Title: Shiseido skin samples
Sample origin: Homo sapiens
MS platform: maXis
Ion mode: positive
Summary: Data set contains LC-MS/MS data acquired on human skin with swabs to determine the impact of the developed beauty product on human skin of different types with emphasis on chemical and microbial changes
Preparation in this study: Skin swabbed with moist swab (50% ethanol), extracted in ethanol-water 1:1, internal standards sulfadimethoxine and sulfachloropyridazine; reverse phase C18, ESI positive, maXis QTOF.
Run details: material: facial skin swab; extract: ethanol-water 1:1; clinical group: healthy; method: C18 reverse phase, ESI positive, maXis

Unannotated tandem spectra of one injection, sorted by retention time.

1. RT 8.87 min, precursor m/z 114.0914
113.0701 : 273
114.0668 : 349
114.0921 : 999
114.1488 : 35

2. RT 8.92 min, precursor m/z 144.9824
100.0341 : 125
103.9549 : 165
121.9674 : 438
144.9806 : 999

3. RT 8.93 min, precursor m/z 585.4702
101.0983 : 25
110.0702 : 16
255.2596 : 11
284.8125 : 14
291.0965 : 14
301.2463 : 7
331.2214 : 6
336.8046 : 17
346.7987 : 17
369.7876 : 9
418.1455 : 15
419.9994 : 14
442.8842 : 9
453.7030 : 14
491.4181 : 16
520.7037 : 7
558.9600 : 19
560.0131 : 18
561.5837 : 27
566.4992 : 12
583.3811 : 9
583.4362 : 12
583.5153 : 11
585.4698 : 999

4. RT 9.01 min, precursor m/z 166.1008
120.9625 : 96
124.0859 : 999
125.0796 : 575
149.0659 : 164
150.0836 : 310

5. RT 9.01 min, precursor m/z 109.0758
108.0530 : 121
109.0730 : 999
109.1544 : 20
109.5106 : 208

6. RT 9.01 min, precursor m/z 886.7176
97.1005 : 169
149.1170 : 151
161.9691 : 151
203.1652 : 247
271.1853 : 169
275.2268 : 260
283.8215 : 217
285.2397 : 199
303.0763 : 156
347.2923 : 220
383.1360 : 134
427.1590 : 197
486.2980 : 247
552.6343 : 154
643.2866 : 136
657.8317 : 156
713.4101 : 154
747.3965 : 144
845.1202 : 235
860.9963 : 179
869.6791 : 401
870.7035 : 230
871.6327 : 184
883.6495 : 222
883.7762 : 179
884.9239 : 212
885.1157 : 199
886.7070 : 999

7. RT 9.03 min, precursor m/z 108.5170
107.9626 : 999
108.0372 : 273
108.0533 : 933

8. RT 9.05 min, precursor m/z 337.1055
95.0872 : 100
188.1325 : 98
237.2571 : 72
293.0969 : 114
319.2079 : 55
319.2568 : 70
321.3359 : 117
334.9089 : 75
335.2268 : 113
337.1053 : 999

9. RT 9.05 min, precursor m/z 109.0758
101.0098 : 170
109.0760 : 999

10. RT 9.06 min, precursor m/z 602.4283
124.0852 : 328
179.1029 : 227
197.2251 : 357
215.0682 : 410
255.2683 : 555
337.1134 : 507
448.9354 : 227
451.3717 : 193
505.4496 : 922
506.4328 : 777
506.5869 : 126
522.4744 : 999
524.4641 : 164

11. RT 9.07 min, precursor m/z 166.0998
107.9695 : 118
124.0837 : 199
125.0809 : 375
125.1079 : 193
166.0974 : 999

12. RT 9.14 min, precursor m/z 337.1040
279.2575 : 47
297.1117 : 40
310.1053 : 43
335.2185 : 32
335.2974 : 57
337.1054 : 999
